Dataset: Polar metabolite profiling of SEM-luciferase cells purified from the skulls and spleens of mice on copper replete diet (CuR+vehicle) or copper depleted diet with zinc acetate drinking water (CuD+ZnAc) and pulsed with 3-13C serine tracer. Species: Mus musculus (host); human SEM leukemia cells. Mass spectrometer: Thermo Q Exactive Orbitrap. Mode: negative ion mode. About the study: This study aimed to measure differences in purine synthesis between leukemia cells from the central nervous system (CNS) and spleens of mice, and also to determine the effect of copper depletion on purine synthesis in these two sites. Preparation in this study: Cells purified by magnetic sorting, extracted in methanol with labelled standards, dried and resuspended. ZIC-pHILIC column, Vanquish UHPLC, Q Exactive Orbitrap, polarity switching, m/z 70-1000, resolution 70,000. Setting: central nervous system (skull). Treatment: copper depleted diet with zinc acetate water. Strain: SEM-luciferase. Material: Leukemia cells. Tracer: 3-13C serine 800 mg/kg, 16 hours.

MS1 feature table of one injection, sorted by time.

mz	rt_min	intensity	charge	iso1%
357.156	8.87	2.2e6	-	-
308.063	8.87	2.0e6	-	-
197.977	8.87	1.8e6	-	-
98.967	8.87	1.6e6	-	-
461.076	8.87	1.2e6	-	-
212.003	8.87	1.1e6	-	-
336.329	8.87	1.0e6	-	-
127.999	8.87	9.8e5	-	-
312.173	8.87	8.9e5	-	-
169.015	8.87	7.7e5	-	-
389.051	8.87	6.7e5	-	-
335.063	8.87	6.7e5	-	-
330.045	8.89	1.5e6	-	-
157.062	8.89	9.0e5	-	-
245.031	8.89	8.7e5	-	-
303.037	8.89	6.0e5	-	-
153.990	8.91	2.8e6	-	-
571.000	8.91	1.6e6	-	-
342.558	8.91	1.5e6	-	-
297.154	8.91	1.3e6	-	-
227.962	8.91	1.1e6	-	-
160.008	8.91	1.1e6	-	-
200.986	8.91	9.8e5	-	-
185.987	8.91	8.3e5	-	-
154.048	8.91	7.4e5	-	-
804.117	8.91	6.9e5	-	-
575.079	8.91	6.5e5	-	-
901.195	8.91	4.8e5	-	-
628.074	8.93	4.5e6	1	22
426.957	8.93	3.5e6	-	-
75.009	8.93	2.5e6	-	-
835.139	8.93	2.0e6	1	62
175.044	8.93	1.1e6	-	-
306.050	8.93	1.1e6	-	-
279.000	8.93	1.1e6	-	-
153.067	8.93	9.6e5	-	-
273.059	8.93	8.2e5	-	-
141.031	8.93	4.0e5	-	-
197.057	8.95	3.3e6	1	22
226.084	8.95	2.9e6	1	19
252.022	8.95	2.3e6	-	-
260.072	8.95	2.3e6	-	-
203.050	8.95	1.4e6	-	-
142.051	8.95	1.4e6	-	-
105.997	8.95	1.1e6	-	-
154.994	8.95	1.0e6	-	-
508.056	8.95	1.0e6	-	-
270.074	8.95	9.4e5	-	-
242.177	8.95	9.0e5	-	-
125.766	8.95	7.2e5	-	-
776.122	8.95	6.7e5	-	-
76.017	8.95	6.7e5	-	-
214.084	8.95	6.2e5	-	-
135.045	8.95	5.4e5	-	-
137.025	8.95	5.2e5	-	-
97.041	8.95	5.0e5	-	-
189.005	8.95	4.2e5	-	-
182.094	8.97	6.0e5	-	-
254.079	8.97	5.4e5	-	-
503.086	8.98	3.0e6	-	-
304.080	8.98	2.6e6	-	-
175.092	8.98	2.0e6	-	-
286.051	8.98	1.9e6	-	-
530.106	8.98	1.6e6	-	-
198.986	8.98	1.2e6	-	-
197.997	8.98	1.2e6	-	-
108.004	8.98	1.1e6	-	-
205.036	8.98	1.0e6	-	-
205.529	8.98	1.0e6	-	-
154.050	8.98	5.8e5	-	-
228.052	8.98	5.6e5	-	-
153.020	8.98	4.9e5	-	-
859.144	8.98	4.5e5	-	-
153.991	9.00	2.9e6	-	-
304.044	9.00	2.5e6	-	-
304.047	9.00	2.4e6	-	-
197.980	9.00	2.0e6	-	-
156.002	9.00	1.9e6	-	-
197.978	9.00	1.8e6	-	-
179.047	9.00	1.2e6	-	-
369.022	9.00	1.2e6	-	-
346.104	9.00	1.1e6	-	-
459.067	9.00	9.6e5	-	-
340.205	9.00	6.6e5	-	-
472.065	9.00	5.8e5	-	-
243.028	9.00	5.7e5	-	-
345.000	9.00	4.8e5	-	-
477.070	9.00	4.6e5	-	-
507.063	9.02	1.9e6	-	-
386.066	9.02	1.5e6	-	-
697.055	9.02	9.8e5	-	-
453.090	9.02	8.7e5	-	-
169.062	9.02	8.0e5	-	-
526.087	9.02	7.9e5	-	-
121.030	9.02	7.3e5	-	-
712.100	9.02	6.0e5	-	-
252.525	9.02	5.8e5	-	-
83.025	9.02	5.2e5	-	-
540.061	9.02	4.7e5	-	-
857.066	9.04	2.5e6	1	41
176.497	9.04	2.1e6	2	19
446.035	9.04	1.9e6	-	-
858.142	9.04	1.4e6	-	-
861.062	9.04	1.1e6	1	39
170.999	9.04	1.1e6	-	-
558.068	9.04	9.4e5	-	-
152.996	9.04	6.6e5	-	-
229.030	9.04	5.9e5	-	-
248.985	9.04	4.9e5	-	-
354.074	9.06	3.8e6	1	10
122.991	9.06	1.6e6	-	-
566.981	9.06	1.4e6	-	-
546.101	9.06	1.1e6	-	-
527.009	9.06	1.1e6	-	-
318.061	9.06	8.0e5	-	-
365.004	9.06	7.5e5	-	-
319.032	9.06	5.0e5	-	-
405.069	9.06	4.5e5	-	-
529.007	9.08	9.4e5	-	-
157.124	9.08	8.8e5	-	-
296.022	9.08	8.4e5	-	-
495.081	9.08	6.1e5	-	-
137.941	9.08	5.5e5	-	-
374.981	9.08	5.2e5	-	-
196.062	9.08	4.8e5	-	-
260.024	9.08	4.5e5	-	-
276.988	9.08	3.3e5	-	-
393.050	9.10	2.3e6	-	-
525.012	9.10	1.8e6	-	-
334.127	9.10	1.8e6	-	-
113.025	9.10	1.6e6	-	-
536.064	9.10	1.3e6	-	-
538.061	9.10	7.8e5	-	-
154.063	9.10	7.5e5	-	-
178.993	9.10	6.8e5	-	-
385.017	9.10	5.5e5	-	-
229.977	9.10	4.9e5	-	-
199.025	9.10	4.6e5	-	-
337.042	9.10	4.3e5	-	-
137.036	9.10	4.3e5	-	-
78.959	9.12	3.3e6	-	-
192.989	9.12	1.5e6	-	-
305.053	9.12	1.2e6	-	-
350.977	9.12	1.0e6	-	-
162.041	9.12	7.3e5	-	-
197.003	9.12	7.1e5	-	-
144.031	9.12	6.9e5	-	-
86.025	9.12	6.1e5	-	-
841.123	9.12	5.9e5	-	-
123.902	9.12	5.1e5	-	-
248.078	9.12	4.3e5	-	-
187.098	9.12	4.3e5	-	-
218.031	9.14	2.3e6	-	-
229.013	9.14	2.2e6	-	-
659.117	9.14	1.3e6	-	-
249.062	9.14	1.3e6	-	-
392.053	9.14	9.2e5	-	-
396.973	9.14	5.5e5	-	-
149.046	9.14	5.1e5	-	-
183.013	9.14	3.6e5	-	-
127.999	9.16	1.2e6	-	-
126.986	9.16	4.7e5	-	-
166.015	9.16	4.4e5	-	-
231.956	9.16	4.3e5	-	-
311.063	9.16	3.9e5	-	-
423.080	9.16	3.8e5	-	-
183.030	9.16	2.8e5	-	-
495.044	9.18	2.0e6	-	-
295.886	9.18	1.2e6	-	-
173.497	9.18	1.2e6	-	-
523.078	9.18	1.1e6	-	-
780.033	9.18	7.8e5	-	-
827.095	9.18	6.7e5	-	-
447.038	9.18	4.9e5	-	-
116.983	9.18	4.5e5	-	-
100.986	9.18	4.0e5	-	-
634.157	9.18	4.0e5	-	-
547.122	9.18	3.9e5	-	-
148.044	9.18	3.1e5	-	-
348.002	9.19	2.8e6	-	-
598.038	9.19	2.6e6	1	31
381.046	9.19	2.5e6	-	-
930.090	9.19	1.7e6	-	-
509.070	9.19	1.2e6	-	-
374.088	9.19	1.2e6	-	-
197.997	9.19	1.0e6	-	-
663.136	9.19	9.7e5	-	-
513.090	9.19	9.1e5	-	-
259.023	9.19	9.0e5	-	-
112.041	9.19	7.5e5	-	-
191.010	9.19	6.0e5	-	-
219.052	9.19	5.2e5	-	-
145.051	9.19	4.6e5	-	-
236.078	9.19	4.2e5	-	-
784.028	9.19	3.9e5	-	-
227.202	9.19	3.7e5	-	-
125.047	9.21	1.2e6	-	-
426.048	9.21	9.0e5	-	-
345.012	9.21	7.7e5	-	-
782.029	9.21	6.6e5	-	-
647.069	9.21	5.9e5	-	-
221.083	9.21	5.2e5	-	-
620.022	9.21	5.0e5	-	-
932.091	9.21	4.4e5	-	-
520.123	9.21	4.0e5	-	-
313.166	9.21	2.9e5	-	-
679.133	9.23	1.6e6	1	28
186.953	9.23	1.3e6	-	-
187.025	9.23	4.4e5	-	-
416.028	9.23	3.9e5	-	-
172.958	9.23	3.3e5	-	-
115.040	9.23	2.8e5	-	-
750.065	9.25	3.3e6	1	28
499.062	9.25	2.1e6	-	-
265.057	9.25	2.0e6	-	-
529.084	9.25	2.0e6	-	-
275.042	9.25	1.1e6	-	-
280.024	9.25	1.1e6	-	-
697.143	9.25	8.2e5	-	-
856.095	9.25	6.9e5	-	-
602.056	9.25	6.8e5	-	-
506.096	9.25	5.3e5	-	-
349.000	9.25	4.9e5	-	-
232.947	9.25	4.1e5	-	-
106.508	9.25	4.0e5	-	-
785.126	9.25	3.7e5	-	-
268.087	9.25	3.5e5	-	-
448.006	9.27	2.8e6	1	18
609.089	9.27	2.3e6	-	-
764.092	9.27	1.9e6	1	33
914.136	9.27	1.7e6	1	35
740.078	9.27	1.0e6	-	-
347.005	9.27	9.2e5	-	-
158.926	9.27	8.8e5	-	-
147.036	9.27	8.8e5	-	-
931.091	9.27	6.9e5	-	-
661.095	9.27	5.6e5	-	-
333.020	9.27	4.5e5	-	-
198.062	9.27	3.3e5	-	-
121.041	9.29	1.2e6	-	-
547.094	9.29	6.5e5	-	-
192.991	9.29	6.3e5	-	-
466.004	9.29	5.9e5	-	-
538.084	9.29	4.2e5	-	-
533.068	9.31	3.0e6	1	21
111.020	9.31	1.4e6	-	-
212.508	9.31	1.3e6	-	-
801.121	9.31	1.1e6	-	-
346.048	9.31	9.7e5	-	-
164.057	9.31	9.2e5	-	-
207.052	9.31	6.4e5	-	-
86.001	9.31	6.1e5	-	-
197.975	9.31	5.2e5	-	-
172.998	9.31	5.1e5	-	-
391.090	9.31	4.6e5	-	-
156.031	9.31	4.0e5	-	-
319.049	9.31	2.9e5	-	-
89.025	9.33	4.1e6	-	-
73.030	9.33	2.0e6	-	-
119.035	9.33	1.6e6	-	-
190.036	9.33	1.5e6	-	-
129.025	9.33	9.7e5	-	-
205.160	9.33	8.1e5	-	-
213.002	9.33	6.7e5	-	-
242.044	9.33	5.5e5	-	-
637.061	9.33	5.3e5	-	-
312.087	9.33	4.4e5	-	-
143.047	9.33	3.4e5	-	-
303.054	9.33	3.3e5	-	-
463.979	9.33	3.3e5	-	-
143.108	9.33	3.0e5	-	-
124.041	9.33	2.8e5	-	-
170.010	9.33	2.7e5	-	-
426.057	9.35	3.5e6	-	-
365.055	9.35	2.5e6	1	18
152.981	9.35	1.9e6	-	-
210.029	9.35	1.3e6	-	-
201.018	9.35	9.4e5	-	-
100.012	9.35	8.3e5	-	-
505.071	9.35	8.1e5	-	-
183.007	9.35	6.5e5	-	-
586.995	9.35	6.1e5	-	-
392.098	9.35	4.6e5	-	-
175.036	9.35	4.2e5	-	-
84.009	9.35	3.8e5	-	-
146.982	9.35	3.6e5	-	-
383.066	9.35	2.7e5	-	-
190.950	9.35	2.5e5	-	-
258.039	9.37	3.2e6	-	-
628.060	9.37	1.8e6	1	27
640.036	9.37	1.1e6	-	-
403.063	9.37	7.9e5	-	-
364.058	9.37	7.3e5	-	-
820.089	9.37	7.2e5	-	-
103.040	9.37	6.6e5	-	-
211.035	9.37	6.1e5	-	-
167.989	9.37	5.1e5	-	-
361.041	9.37	4.8e5	-	-
172.026	9.37	4.4e5	-	-
282.039	9.37	4.0e5	-	-
147.078	9.37	3.2e5	-	-
276.988	9.37	2.8e5	-	-
361.019	9.39	2.5e6	-	-
443.015	9.39	1.4e6	-	-
494.049	9.39	1.2e6	-	-
789.147	9.39	1.1e6	-	-
191.030	9.39	9.6e5	-	-
129.015	9.39	8.6e5	-	-
129.024	9.39	7.9e5	-	-
382.046	9.39	7.9e5	-	-
379.030	9.39	5.8e5	-	-
441.052	9.39	5.1e5	-	-
281.028	9.39	4.7e5	-	-
341.111	9.39	4.3e5	-	-
281.250	9.39	3.0e5	-	-
425.005	9.41	2.8e6	-	-
114.056	9.41	2.3e6	-	-
112.012	9.41	1.6e6	-	-
253.051	9.41	1.5e6	-	-
168.991	9.41	1.2e6	-	-
217.017	9.41	8.4e5	-	-
343.030	9.41	6.1e5	-	-
599.021	9.41	4.8e5	-	-
550.119	9.41	3.4e5	-	-
113.036	9.41	2.4e5	-	-
83.014	9.42	4.1e6	-	-
71.014	9.42	2.5e6	-	-
428.058	9.42	2.3e6	-	-
273.039	9.42	2.1e6	-	-
423.041	9.42	1.1e6	-	-
405.030	9.42	9.7e5	-	-
566.115	9.42	9.3e5	-	-
259.042	9.42	5.7e5	-	-
584.126	9.42	5.6e5	-	-
208.047	9.42	4.9e5	-	-
533.137	9.42	4.3e5	-	-
479.087	9.42	3.6e5	-	-
147.024	9.44	1.0e6	-	-
290.089	9.44	8.9e5	-	-
214.986	9.44	4.5e5	-	-
465.068	9.44	3.7e5	-	-
351.094	9.44	3.1e5	-	-
130.999	9.46	1.4e6	-	-
298.071	9.46	1.1e6	-	-
481.542	9.46	1.1e6	-	-
769.082	9.46	9.2e5	-	-
453.068	9.46	3.6e5	-	-
202.073	9.48	2.4e6	-	-
322.046	9.48	1.2e6	-	-
147.024	9.48	1.0e6	-	-
482.130	9.48	9.9e5	-	-
557.080	9.48	9.0e5	-	-
166.044	9.48	8.9e5	-	-
274.011	9.48	6.5e5	-	-
589.026	9.48	4.7e5	-	-
153.020	9.48	3.4e5	-	-
294.180	9.48	3.1e5	-	-
124.994	9.48	2.8e5	-	-
539.069	9.50	1.9e6	1	32
708.066	9.50	1.2e6	1	25
888.119	9.50	1.1e6	1	34
292.021	9.50	1.1e6	-	-
131.024	9.50	1.1e6	-	-
464.049	9.50	1.0e6	-	-
515.106	9.50	9.5e5	-	-
567.044	9.50	9.3e5	-	-
495.042	9.50	5.1e5	-	-
337.043	9.50	4.7e5	-	-
435.057	9.50	4.3e5	-	-
910.156	9.50	4.3e5	-	-
233.031	9.50	4.0e5	-	-
451.052	9.50	3.2e5	-	-
140.983	9.50	3.1e5	-	-
323.079	9.52	3.3e6	1	13
381.544	9.52	2.5e6	-	-
270.039	9.52	1.7e6	-	-
354.022	9.52	1.3e6	-	-
338.027	9.52	3.3e5	-	-
225.041	9.52	3.1e5	-	-
181.992	9.52	2.8e5	-	-
243.028	9.54	4.0e6	-	-
332.040	9.54	2.9e6	-	-
481.041	9.54	2.7e6	1	28
350.051	9.54	1.8e6	-	-
201.005	9.54	1.6e6	-	-
314.029	9.54	1.3e6	-	-
411.060	9.54	1.0e6	-	-
175.033	9.54	8.5e5	-	-
175.989	9.54	8.3e5	-	-
140.056	9.54	8.1e5	-	-
98.025	9.54	5.9e5	-	-
116.036	9.54	5.7e5	-	-
261.029	9.54	5.6e5	-	-
184.062	9.54	5.5e5	-	-
312.027	9.54	5.1e5	-	-
310.032	9.54	5.0e5	-	-
189.052	9.54	4.4e5	-	-
774.076	9.54	4.0e5	-	-
185.004	9.54	4.0e5	-	-
187.098	9.54	3.9e5	-	-
